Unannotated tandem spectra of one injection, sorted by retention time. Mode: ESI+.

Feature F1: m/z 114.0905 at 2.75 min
Peak               mass               Relative intensity
1                  94.037             7
2                  95.046             3
3                  97.063             18
4                  104.028            3
5                  114.091            100

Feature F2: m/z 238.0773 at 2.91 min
Peak               mass               Relative intensity
1                  89.059             37
2                  93.066             35
3                  111.112            34
4                  120.080            100
5                  123.083            40
6                  133.083            43
7                  138.937            41
8                  148.077            48
9                  166.080            54
10                 166.809            38
11                 174.055            48
12                 175.077            42
13                 177.132            45
14                 178.931            38
15                 184.012            36
16                 186.072            40
17                 189.089            40
18                 198.962            39
19                 215.965            38
20                 219.102            77
21                 220.131            37
22                 238.075            72

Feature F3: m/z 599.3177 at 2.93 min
Peak               mass               Relative intensity
1                  121.028            18
2                  181.065            16
3                  243.055            15
4                  243.980            22
5                  244.897            21
6                  255.056            17
7                  269.153            16
8                  276.942            18
9                  305.143            18
10                 353.059            19
11                 387.164            19
12                 393.957            15
13                 405.981            15
14                 503.585            22
15                 540.354            16
16                 552.502            16
17                 559.294            16
18                 562.275            14
19                 566.294            18
20                 575.271            16
21                 597.687            15
22                 599.315            100

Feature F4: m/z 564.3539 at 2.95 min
Peak               mass               Relative intensity
1                  87.042             7
2                  89.058             12
3                  131.075            9
4                  133.084            57
5                  161.074            7
6                  177.110            18
7                  181.051            11
8                  185.081            7
9                  221.137            7
10                 249.080            7
11                 249.116            7
12                 265.173            7
13                 307.206            8
14                 319.147            6
15                 327.208            8
16                 345.051            6
17                 371.228            7
18                 405.165            8
19                 547.326            71
20                 547.406            6
21                 548.332            15
22                 564.356            100

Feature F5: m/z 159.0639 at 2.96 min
Peak               mass               Relative intensity
1                  79.036             9
2                  87.044             12
3                  91.049             18
4                  98.973             14
5                  99.042             15
6                  99.077             14
7                  115.982            14
8                  121.974            13
9                  126.024            15
10                 135.028            20
11                 140.995            10
12                 141.090            10
13                 147.058            17
14                 156.032            15
15                 156.054            7
16                 159.064            100

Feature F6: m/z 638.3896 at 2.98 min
Peak               mass               Relative intensity
1                  89.059             56
2                  177.112            50
3                  189.111            62
4                  233.144            61
5                  242.058            51
6                  249.118            68
7                  273.032            53
8                  277.058            50
9                  297.159            48
10                 381.186            50
11                 397.038            63
12                 418.295            50
13                 495.142            66
14                 501.068            53
15                 516.119            64
16                 539.299            80
17                 578.145            49
18                 594.145            47
19                 622.384            88
20                 635.375            60
21                 636.417            66
22                 638.385            100

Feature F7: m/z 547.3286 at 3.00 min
Peak               mass               Relative intensity
1                  87.040             38
2                  107.928            38
3                  115.961            34
4                  129.049            37
5                  133.085            88
6                  159.069            38
7                  185.092            33
8                  189.046            40
9                  193.096            37
10                 240.163            46
11                 295.008            33
12                 307.126            34
13                 319.211            40
14                 441.251            47
15                 452.459            38
16                 463.162            35
17                 474.063            46
18                 526.987            51
19                 545.193            66
20                 545.285            66
21                 545.817            40
22                 547.325            100

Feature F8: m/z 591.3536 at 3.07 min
Peak               mass               Relative intensity
1                  133.085            63
2                  134.089            48
3                  177.109            36
4                  208.935            36
5                  217.109            49
6                  240.073            36
7                  249.102            42
8                  265.104            35
9                  294.127            41
10                 318.142            47
11                 327.202            35
12                 349.136            35
13                 350.199            36
14                 353.227            40
15                 401.192            39
16                 433.115            43
17                 452.032            38
18                 475.037            39
19                 520.137            49
20                 540.058            36
21                 589.805            76
22                 591.354            100

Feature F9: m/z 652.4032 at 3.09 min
Peak               mass               Relative intensity
1                  87.042             10
2                  115.076            8
3                  131.074            10
4                  133.085            37
5                  177.109            17
6                  178.110            9
7                  200.963            9
8                  217.103            11
9                  305.042            9
10                 409.192            11
11                 410.109            10
12                 469.106            9
13                 471.435            11
14                 491.100            10
15                 510.080            10
16                 548.132            9
17                 586.310            9
18                 598.076            13
19                 600.753            10
20                 635.382            20
21                 636.376            17
22                 652.405            100

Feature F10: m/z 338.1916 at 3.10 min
Peak               mass               Relative intensity
1                  89.058             61
2                  109.100            34
3                  133.083            100
4                  166.090            67
5                  175.094            33
6                  183.039            38
7                  190.124            36
8                  193.984            33
9                  210.112            35
10                 211.015            40
11                 232.125            41
12                 241.133            35
13                 255.090            36
14                 263.146            33
15                 283.170            36
16                 287.148            43
17                 303.108            35
18                 314.091            33
19                 315.109            33
20                 315.146            33
21                 322.112            33
22                 329.189            67

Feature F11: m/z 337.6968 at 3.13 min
Peak               mass               Relative intensity
1                  133.083            55
2                  144.071            46
3                  188.099            51
4                  190.088            45
5                  204.129            52
6                  207.126            50
7                  210.119            56
8                  222.112            47
9                  225.046            50
10                 227.108            53
11                 240.079            94
12                 253.037            46
13                 265.155            44
14                 289.099            47
15                 297.095            100
16                 305.087            45
17                 306.104            86
18                 310.126            45
19                 315.107            46
20                 315.157            60
21                 321.231            46
22                 329.185            47

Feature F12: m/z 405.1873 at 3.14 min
Peak               mass               Relative intensity
1                  122.061            54
2                  133.085            90
3                  153.068            62
4                  167.068            90
5                  185.114            89
6                  195.127            52
7                  221.123            61
8                  239.147            46
9                  240.089            64
10                 241.045            60
11                 254.142            47
12                 258.151            50
13                 263.144            58
14                 273.035            48
15                 302.001            54
16                 307.166            53
17                 308.105            49
18                 348.149            49
19                 355.147            100
20                 367.150            48
21                 382.161            52
22                 403.221            52

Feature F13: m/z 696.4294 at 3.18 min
Peak               mass               Relative intensity
1                  89.056             6
2                  133.085            23
3                  141.040            5
4                  177.111            13
5                  219.117            5
6                  382.192            6
7                  406.209            6
8                  411.036            5
9                  441.258            5
10                 488.113            6
11                 539.162            5
12                 549.146            20
13                 549.195            8
14                 550.146            10
15                 551.077            5
16                 573.327            6
17                 574.332            7
18                 593.214            5
19                 610.244            7
20                 679.404            27
21                 680.404            10
22                 696.430            100

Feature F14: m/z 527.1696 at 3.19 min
Peak               mass               Relative intensity
1                  89.072             18
2                  125.029            16
3                  139.113            19
4                  181.047            100
5                  182.053            35
6                  199.061            18
7                  227.168            17
8                  269.978            18
9                  277.094            16
10                 297.169            18
11                 317.118            17
12                 343.099            34
13                 355.045            20
14                 418.185            17
15                 434.672            17
16                 447.116            17
17                 468.258            20
18                 480.251            19
19                 484.010            17
20                 518.248            23
21                 523.748            22
22                 524.269            18

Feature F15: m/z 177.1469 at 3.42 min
Peak               mass               Relative intensity
1                  101.094            100
2                  107.050            4
3                  117.068            52
4                  136.069            53
5                  154.071            47
6                  156.066            67
7                  159.013            47
8                  159.086            10
9                  166.072            43
10                 177.148            67

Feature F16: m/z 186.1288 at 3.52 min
Peak               mass               Relative intensity
1                  77.006             17
2                  79.016             30
3                  84.956             18
4                  97.990             24
5                  99.065             31
6                  102.061            28
7                  127.092            72
8                  141.958            24
9                  142.992            17
10                 143.992            41
11                 145.103            99
12                 146.008            20
13                 146.101            22
14                 161.965            18
15                 162.000            21
16                 163.050            29
17                 163.113            100
18                 164.107            28
19                 175.985            17
20                 180.033            36
21                 181.122            53
22                 186.127            43

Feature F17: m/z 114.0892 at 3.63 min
Peak               mass               Relative intensity
1                  83.975             8
2                  91.024             8
3                  91.996             6
4                  96.073             10
5                  108.025            7
6                  114.090            100

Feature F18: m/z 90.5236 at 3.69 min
Peak               mass               Relative intensity
1                  79.017             100
2                  88.021             88
3                  88.115             23

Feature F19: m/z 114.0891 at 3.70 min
Peak               mass               Relative intensity
1                  95.086             9
2                  96.076             7
3                  103.007            11
4                  109.876            1
5                  114.089            100

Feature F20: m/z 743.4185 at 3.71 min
Peak               mass               Relative intensity
1                  107.045            51
2                  175.097            52
3                  181.058            49
4                  215.062            52
5                  219.078            62
6                  263.095            50
7                  307.169            51
8                  310.183            55
9                  345.130            51
10                 353.202            51
11                 379.904            65
12                 398.149            55
13                 429.092            47
14                 506.043            55
15                 527.136            53
16                 542.534            63
17                 550.220            52
18                 551.289            70
19                 598.063            58
20                 610.127            50
21                 709.668            54
22                 740.892            100

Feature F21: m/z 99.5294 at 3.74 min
Peak               mass               Relative intensity
1                  79.020             76
2                  87.001             82
3                  88.020             87
4                  97.027             100

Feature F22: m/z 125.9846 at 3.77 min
Peak               mass               Relative intensity
1                  79.002             5
2                  84.955             100
3                  109.029            44
4                  112.990            41
5                  125.987            46

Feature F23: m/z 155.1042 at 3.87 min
Peak               mass               Relative intensity
1                  93.069             48
2                  95.084             53
3                  97.987             24
4                  99.080             38
5                  109.102            35
6                  112.978            33
7                  115.996            30
8                  119.081            41
9                  124.052            48
10                 137.098            38
11                 141.923            17
12                 146.027            40
13                 155.107            100

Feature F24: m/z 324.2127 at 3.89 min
Peak               mass               Relative intensity
1                  117.091            17
2                  148.122            21
3                  152.984            19
4                  164.015            17
5                  168.076            14
6                  173.111            16
7                  195.959            17
8                  197.116            15
9                  203.138            31
10                 204.102            30
11                 219.172            100
12                 222.184            19
13                 243.230            14
14                 257.074            21
15                 266.152            17
16                 267.259            17
17                 277.095            16
18                 285.061            28
19                 289.117            17
20                 306.145            16
21                 309.193            15
22                 318.066            16

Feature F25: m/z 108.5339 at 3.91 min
Peak               mass               Relative intensity
1                  96.007             98
2                  97.021             24
3                  98.010             100
4                  98.054             100
5                  99.994             22

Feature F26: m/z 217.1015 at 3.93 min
Peak               mass               Relative intensity
1                  97.099             35
2                  114.092            21
3                  133.961            14
4                  143.105            29
5                  144.001            32
6                  146.079            16
7                  148.970            17
8                  155.106            20
9                  157.068            20
10                 159.964            19
11                 162.007            27
12                 163.145            18
13                 169.986            27
14                 186.926            25
15                 193.075            24
16                 199.019            16
17                 199.136            72
18                 199.159            13
19                 200.922            31
20                 203.140            11
21                 213.969            17
22                 217.100            100

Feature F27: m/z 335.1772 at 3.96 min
Peak               mass               Relative intensity
1                  169.093            44
2                  171.084            41
3                  176.069            43
4                  199.100            38
5                  209.126            38
6                  212.043            43
7                  215.021            49
8                  219.170            64
9                  234.117            41
10                 235.043            47
11                 273.252            37
12                 292.919            36
13                 293.913            45
14                 295.118            44
15                 296.181            36
16                 305.095            60
17                 310.666            45
18                 312.084            50
19                 312.825            37
20                 316.772            36
21                 320.157            50
22                 335.177            100

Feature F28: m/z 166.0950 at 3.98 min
Peak               mass               Relative intensity
1                  84.958             32
2                  102.971            25
3                  106.021            39
4                  107.062            31
5                  112.092            4
6                  124.087            39
7                  124.962            40
8                  125.088            34
9                  125.982            29
10                 133.996            14
11                 138.980            36
12                 139.981            19
13                 141.975            37
14                 143.989            30
15                 148.083            46
16                 149.954            17
17                 150.083            34
18                 162.002            36
19                 166.094            100

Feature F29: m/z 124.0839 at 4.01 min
Peak               mass               Relative intensity
1                  91.025             30
2                  97.932             23
3                  100.026            59
4                  112.872            3
5                  113.035            38
6                  124.085            100

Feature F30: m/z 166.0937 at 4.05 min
Peak               mass               Relative intensity
1                  84.956             19
2                  100.987            17
3                  102.967            23
4                  103.049            24
5                  122.067            33
6                  124.086            46
7                  124.963            19
8                  125.983            100
9                  126.949            20
10                 141.982            23
11                 143.981            16
12                 144.001            22
13                 144.964            22
14                 148.087            36
15                 149.079            25
16                 150.124            21
17                 157.988            30
18                 162.004            33
19                 166.096            40

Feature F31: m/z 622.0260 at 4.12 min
Peak               mass               Relative intensity
1                  122.147            30
2                  133.085            39
3                  177.114            48
4                  186.086            29
5                  209.077            36
6                  210.955            38
7                  212.132            45
8                  219.180            32
9                  297.198            28
10                 298.852            41
11                 316.981            34
12                 317.130            36
13                 331.958            34
14                 358.358            32
15                 413.977            44
16                 476.722            45
17                 506.469            33
18                 518.092            29
19                 520.611            36
20                 560.020            33
21                 613.019            32
22                 622.023            100

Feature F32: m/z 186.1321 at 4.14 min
Peak               mass               Relative intensity
1                  96.091             15
2                  99.062             19
3                  117.990            12
4                  125.093            13
5                  127.951            16
6                  139.023            18
7                  139.979            13
8                  143.016            16
9                  145.107            25
10                 145.979            18
11                 152.994            17
12                 158.996            20
13                 161.023            12
14                 162.011            14
15                 162.999            13
16                 163.116            100
17                 171.083            13
18                 174.058            13
19                 179.983            16
20                 181.126            50
21                 183.079            17
22                 186.133            41

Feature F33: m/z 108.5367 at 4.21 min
Peak               mass               Relative intensity
1                  76.986             5
2                  88.022             100
3                  89.017             58
4                  98.014             88

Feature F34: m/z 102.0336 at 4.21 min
Peak               mass               Relative intensity
1                  79.016             59
2                  84.958             10
3                  88.023             100
4                  91.012             5
5                  97.030             21
6                  97.920             4
7                  100.034            11

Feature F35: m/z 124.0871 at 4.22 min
Peak               mass               Relative intensity
1                  91.024             17
2                  100.013            20
3                  105.935            16
4                  107.068            4
5                  109.027            15
6                  114.024            25
7                  116.988            17
8                  122.019            12
9                  124.086            100

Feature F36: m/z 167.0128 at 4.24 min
Peak               mass               Relative intensity
1                  84.959             42
2                  102.967            23
3                  105.031            25
4                  105.976            20
5                  107.019            26
6                  109.054            29
7                  120.077            24
8                  124.089            23
9                  125.986            100
10                 126.060            29
11                 126.849            10
12                 140.028            8
13                 143.978            39
14                 143.997            19
15                 149.970            30
16                 150.072            23
17                 150.089            8
18                 150.111            15
19                 153.095            23
20                 156.954            25
21                 162.008            34

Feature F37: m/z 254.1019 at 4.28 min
Peak               mass               Relative intensity
1                  87.040             30
2                  134.965            24
3                  140.066            21
4                  170.099            40
5                  171.028            26
6                  172.099            100
7                  172.979            25
8                  186.021            36
9                  191.022            32
10                 194.081            41
11                 195.083            21
12                 202.109            32
13                 203.063            25
14                 206.037            25
15                 207.083            33
16                 210.943            29
17                 219.094            27
18                 219.173            27
19                 232.031            33
20                 237.227            21
21                 239.148            25
22                 254.104            63

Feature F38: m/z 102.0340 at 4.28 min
Peak               mass               Relative intensity
1                  79.017             24
2                  87.880             4
3                  88.001             13
4                  88.023             100
5                  91.026             17
6                  97.029             38
7                  98.026             4
8                  100.035            4

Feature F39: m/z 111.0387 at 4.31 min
Peak               mass               Relative intensity
1                  79.016             56
2                  87.004             41
3                  88.020             36
4                  97.009             54
5                  97.028             100
6                  99.014             64
7                  109.033            57

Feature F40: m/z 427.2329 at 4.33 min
Peak               mass               Relative intensity
1                  102.059            82
2                  181.102            70
3                  183.022            67
4                  191.087            76
5                  192.161            93
6                  234.128            72
7                  237.107            75
8                  239.125            73
9                  276.072            70
10                 285.060            94
11                 299.140            75
12                 344.044            79
13                 350.092            72
14                 367.055            78
15                 368.111            66
16                 401.133            69
17                 404.869            78
18                 406.258            94
19                 407.277            70
20                 409.269            73
21                 425.260            67
22                 425.360            100

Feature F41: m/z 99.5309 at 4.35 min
Peak               mass               Relative intensity
1                  79.020             100
2                  87.002             76
3                  88.021             93

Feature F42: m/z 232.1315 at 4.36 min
Peak               mass               Relative intensity
1                  96.089             39
2                  111.115            24
3                  123.122            26
4                  139.075            21
5                  145.001            27
6                  148.016            30
7                  154.988            26
8                  162.104            22
9                  165.090            32
10                 167.981            21
11                 172.098            100
12                 188.035            22
13                 188.114            37
14                 189.152            29
15                 190.097            41
16                 209.067            29
17                 211.108            37
18                 214.122            59
19                 215.124            34
20                 224.137            34
21                 227.058            35
22                 229.027            53

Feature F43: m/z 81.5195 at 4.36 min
Peak               mass               Relative intensity
1                  79.020             100
2                  79.478             13

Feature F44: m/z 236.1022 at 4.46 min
Peak               mass               Relative intensity
1                  149.009            30
2                  156.148            42
3                  171.122            32
4                  173.028            33
5                  176.976            36
6                  178.014            55
7                  192.139            65
8                  193.056            36
9                  194.120            48
10                 195.021            44
11                 196.925            30
12                 197.018            46
13                 197.056            32
14                 210.078            45
15                 212.007            40
16                 213.042            31
17                 218.124            35
18                 219.182            48
19                 224.012            11
20                 227.070            38
21                 234.049            45
22                 236.104            100

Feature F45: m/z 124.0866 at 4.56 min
Peak               mass               Relative intensity
1                  82.022             16
2                  82.939             21
3                  104.017            27
4                  106.030            19
5                  107.041            14
6                  107.074            24
7                  113.037            7
8                  124.088            100

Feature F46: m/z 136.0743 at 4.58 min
Peak               mass               Relative intensity
1                  114.018            14
2                  136.073            100

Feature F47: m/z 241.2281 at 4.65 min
Peak               mass               Relative intensity
1                  84.958             18
2                  97.990             24
3                  111.017            19
4                  122.098            22
5                  129.049            24
6                  152.012            12
7                  171.070            24
8                  177.977            17
9                  192.144            13
10                 195.113            20
11                 195.958            18
12                 197.003            24
13                 207.140            17
14                 209.237            7
15                 217.086            28
16                 217.968            27
17                 218.004            29
18                 223.138            21
19                 226.130            39
20                 227.058            18
21                 237.987            19
22                 241.229            100

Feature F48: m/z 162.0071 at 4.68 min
Peak               mass               Relative intensity
1                  89.061             24
2                  109.993            31
3                  114.954            21
4                  121.969            42
5                  138.986            26
6                  139.981            100
7                  143.999            42
8                  151.045            6
9                  151.070            32
10                 162.011            30

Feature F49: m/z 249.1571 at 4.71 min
Peak               mass               Relative intensity
1                  123.093            46
2                  136.076            100
3                  137.082            52
4                  154.081            37
5                  154.105            68
6                  155.107            46
7                  189.021            24
8                  189.054            43
9                  198.956            49
10                 211.064            64
11                 212.065            44
12                 217.060            37
13                 221.085            59
14                 223.920            6
15                 228.102            60
16                 231.105            48
17                 231.166            67
18                 233.150            40
19                 249.154            58

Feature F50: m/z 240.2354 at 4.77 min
Peak               mass               Relative intensity
1                  85.087             26
2                  85.105             21
3                  149.990            3
4                  155.003            41
5                  155.095            37
6                  161.129            24
7                  161.984            16
8                  166.160            21
9                  169.066            15
10                 172.097            27
11                 175.114            18
12                 188.967            27
13                 189.049            22
14                 194.805            3
15                 205.125            21
16                 216.057            22
17                 221.148            24
18                 225.112            16
19                 231.115            29
20                 234.062            24
21                 236.205            17
22                 240.236            100

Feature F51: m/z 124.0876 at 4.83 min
Peak               mass               Relative intensity
1                  106.065            20
2                  108.961            14
3                  124.085            100

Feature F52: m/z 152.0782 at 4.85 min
Peak               mass               Relative intensity
1                  97.999             38
2                  98.985             34
3                  100.048            25
4                  102.045            33
5                  106.992            29
6                  111.055            46
7                  114.037            51
8                  117.044            36
9                  118.055            36
10                 119.990            37
11                 120.054            43
12                 125.000            32
13                 129.061            84
14                 132.041            36
15                 133.084            49
16                 135.055            47
17                 138.022            30
18                 138.068            36
19                 141.071            52
20                 147.021            37
21                 150.075            100
22                 152.080            31

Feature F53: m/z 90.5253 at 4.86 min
Peak               mass               Relative intensity
1                  79.014             37
2                  84.899             10
3                  88.023             100

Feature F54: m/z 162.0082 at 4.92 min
Peak               mass               Relative intensity
1                  84.958             21
2                  97.991             27
3                  121.969            24
4                  129.061            41
5                  131.047            46
6                  138.989            31
7                  139.986            87
8                  140.052            15
9                  144.001            100
10                 144.172            15
11                 159.056            46
12                 162.009            28

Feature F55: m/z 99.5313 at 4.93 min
Peak               mass               Relative intensity
1                  87.001             55
2                  88.022             81
3                  88.050             19
4                  97.013             71
5                  97.029             100

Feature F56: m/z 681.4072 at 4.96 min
Peak               mass               Relative intensity
1                  97.066             21
2                  158.117            22
3                  171.018            20
4                  171.137            25
5                  285.014            19
6                  294.242            20
7                  333.009            20
8                  348.169            25
9                  382.334            30
10                 393.139            21
11                 418.220            21
12                 518.401            20
13                 537.334            23
14                 541.351            26
15                 563.887            25
16                 604.726            20
17                 645.082            25
18                 670.953            21
19                 678.385            20
20                 678.462            19
21                 679.390            20
22                 681.404            100

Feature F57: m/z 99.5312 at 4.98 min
Peak               mass               Relative intensity
1                  79.016             14
2                  97.027             57
3                  99.534             100

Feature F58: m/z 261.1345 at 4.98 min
Peak               mass               Relative intensity
1                  84.965             14
2                  143.998            14
3                  156.114            15
4                  160.965            12
5                  162.014            12
6                  175.014            10
7                  180.002            19
8                  180.942            12
9                  186.127            15
10                 190.001            19
11                 190.111            17
12                 201.087            13
13                 203.035            4
14                 216.053            14
15                 220.111            18
16                 221.044            5
17                 222.006            12
18                 234.105            17
19                 235.091            7
20                 244.064            13
21                 256.000            15
22                 261.134            100

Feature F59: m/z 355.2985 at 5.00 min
Peak               mass               Relative intensity
1                  95.086             29
2                  112.088            58
3                  184.895            31
4                  187.107            35
5                  233.077            39
6                  245.076            38
7                  256.984            39
8                  277.247            38
9                  280.145            45
10                 299.066            47
11                 312.302            35
12                 317.070            36
13                 317.180            41
14                 319.223            39
15                 320.256            63
16                 321.254            32
17                 326.888            30
18                 328.655            44
19                 334.117            43
20                 337.220            32
21                 337.280            32
22                 355.300            100

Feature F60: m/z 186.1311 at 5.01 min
Peak               mass               Relative intensity
1                  84.962             82
2                  97.993             78
3                  110.051            47
4                  116.001            69
5                  125.031            56
6                  127.094            49
7                  128.102            26
8                  129.022            56
9                  129.970            53
10                 137.134            28
11                 143.995            69
12                 144.989            52
13                 161.968            42
14                 162.008            100
15                 163.116            67
16                 163.966            44
17                 164.004            57
18                 164.998            94
19                 167.050            60
20                 169.125            47
21                 171.070            67
22                 175.111            67

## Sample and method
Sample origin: Homo sapiens
Instrument: maXis
Preparation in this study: Skin swabs extracted; C18 reversed-phase LC-MS/MS, positive mode, maXis qTOF.
This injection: method: C18 reversed-phase, positive mode, maXis; material: skin swab
Project: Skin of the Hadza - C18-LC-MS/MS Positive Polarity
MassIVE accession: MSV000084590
